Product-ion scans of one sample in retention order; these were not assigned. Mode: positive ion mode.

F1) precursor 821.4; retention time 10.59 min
(821.6 0.046); (821.4 0.052); (819.6 0.048); (689.6 0.054); (688.4 0.078);
(687.4 0.246); (686.4 0.758); (686.1 0.053); (685.4 1.000); (607.4 0.055);
(363.9 0.055); (362.9 0.075); (257.1 0.043); (226.9 0.090); (163.1 0.059);
(161.1 0.077); (159.0 0.084); (157.1 0.043)

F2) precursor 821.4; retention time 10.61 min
(819.6 0.050); (690.7 0.054); (687.4 0.125); (686.4 0.407); (685.4 1.000);
(566.9 0.049); (498.9 0.056); (489.3 0.050); (464.9 0.053); (362.9 0.074);
(316.1 0.047); (226.9 0.167); (164.1 0.093); (162.1 0.095); (161.1 0.081);
(157.0 0.051); (145.1 0.046); (45.4 0.050)

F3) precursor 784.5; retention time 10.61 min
(784.5 0.109); (781.1 0.091); (780.5 0.099); (686.4 0.331); (685.4 0.505);
(664.5 0.134); (663.5 0.143); (514.9 0.096); (452.8 0.076); (447.9 0.101);
(430.9 0.114); (227.0 0.128); (124.1 0.267); (123.1 0.444); (122.1 1.000);
(113.6 0.085); (107.1 0.133); (100.2 0.085)

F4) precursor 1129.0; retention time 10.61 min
(1129.0 0.065); (867.6 0.043); (820.8 0.036); (721.6 0.034); (685.4 0.038);
(583.9 0.049); (556.9 0.034); (468.5 0.040); (467.5 0.313); (466.5 1.000);
(418.8 0.043); (399.2 0.035); (391.2 0.038); (375.2 0.034); (362.9 0.047);
(242.5 0.038); (228.0 0.036); (227.0 0.047)

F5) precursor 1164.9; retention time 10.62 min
(1164.9 0.191); (873.9 0.081); (770.9 0.082); (687.4 0.208); (686.4 0.324);
(685.4 1.000); (670.3 0.079); (508.6 0.100); (502.5 0.095); (500.5 0.085);
(498.9 0.081); (498.9 0.188); (430.9 0.139); (420.9 0.084); (359.5 0.074);
(294.9 0.092); (227.0 0.362); (159.0 0.100)

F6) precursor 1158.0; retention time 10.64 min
(1158.0 0.137); (1093.9 0.076); (985.3 0.085); (786.8 0.074); (783.8 0.074);
(685.4 0.239); (634.9 0.080); (499.9 0.086); (498.9 0.170); (496.6 0.088);
(495.6 0.448); (494.6 1.000); (492.6 0.078); (430.9 0.111); (381.1 0.074);
(355.2 0.076); (294.9 0.076); (227.0 0.206)

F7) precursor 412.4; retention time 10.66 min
(412.4 0.082); (412.4 1.000); (410.4 0.191); (410.4 0.096); (410.3 0.070);
(408.4 0.076); (371.2 0.075); (343.2 0.079); (343.1 0.070); (335.2 0.055);
(294.9 0.063); (283.3 0.072); (227.0 0.165); (189.1 0.057); (176.0 0.073);
(174.1 0.057); (172.1 0.053); (159.0 0.077)

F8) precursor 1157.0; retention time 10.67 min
(1157.0 0.069); (1136.3 0.076); (854.8 0.071); (806.6 0.066); (736.8 0.069);
(714.8 0.069); (693.6 0.077); (634.9 0.065); (498.9 0.135); (496.6 0.113);
(495.6 0.316); (495.3 0.065); (494.6 1.000); (226.9 0.237); (193.0 0.081);
(159.0 0.065); (146.1 0.074); (130.0 0.084)

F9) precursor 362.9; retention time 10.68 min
(363.3 0.090); (363.2 0.084); (361.3 0.092); (361.2 0.052); (361.1 0.076);
(319.9 0.100); (296.1 0.070); (228.0 0.060); (227.0 0.908); (159.0 1.000);
(130.2 0.070); (85.2 0.078); (49.9 0.090)

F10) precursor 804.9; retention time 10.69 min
(800.9 0.030); (770.9 0.031); (702.9 0.030); (634.9 0.071); (566.9 0.056);
(566.9 0.039); (499.9 0.036); (498.9 0.060); (430.9 0.096); (362.9 0.067);
(303.0 0.035); (266.0 0.030); (227.0 0.227); (159.0 0.068); (147.1 0.105);
(146.1 1.000); (139.1 0.033); (100.1 0.055)

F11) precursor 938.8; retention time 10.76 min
(770.9 0.315); (701.4 0.101); (634.9 0.366); (632.4 0.351); (614.4 0.101);
(601.2 0.094); (567.9 0.126); (566.9 0.167); (430.9 0.184); (362.9 0.332);
(294.9 0.169); (293.2 0.099); (280.3 0.092); (277.2 0.336); (229.0 0.092);
(227.0 1.000); (175.7 0.099); (159.0 0.141)

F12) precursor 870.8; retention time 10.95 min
(870.7 0.107); (867.6 0.120); (702.9 0.124); (634.9 0.176); (630.6 0.095);
(613.4 0.086); (593.3 0.214); (592.3 0.084); (567.9 0.086); (566.9 0.218);
(466.5 0.095); (430.9 0.296); (422.9 0.111); (362.9 0.158); (294.9 0.151);
(227.0 1.000); (159.0 0.246); (96.7 0.086)

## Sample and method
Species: Cyanobacteria
Mass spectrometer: maXis
Preparation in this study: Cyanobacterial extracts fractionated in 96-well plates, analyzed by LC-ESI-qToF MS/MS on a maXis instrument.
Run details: method: LC-ESI-qToF MS/MS, maXis
Title: Cyanobacteria
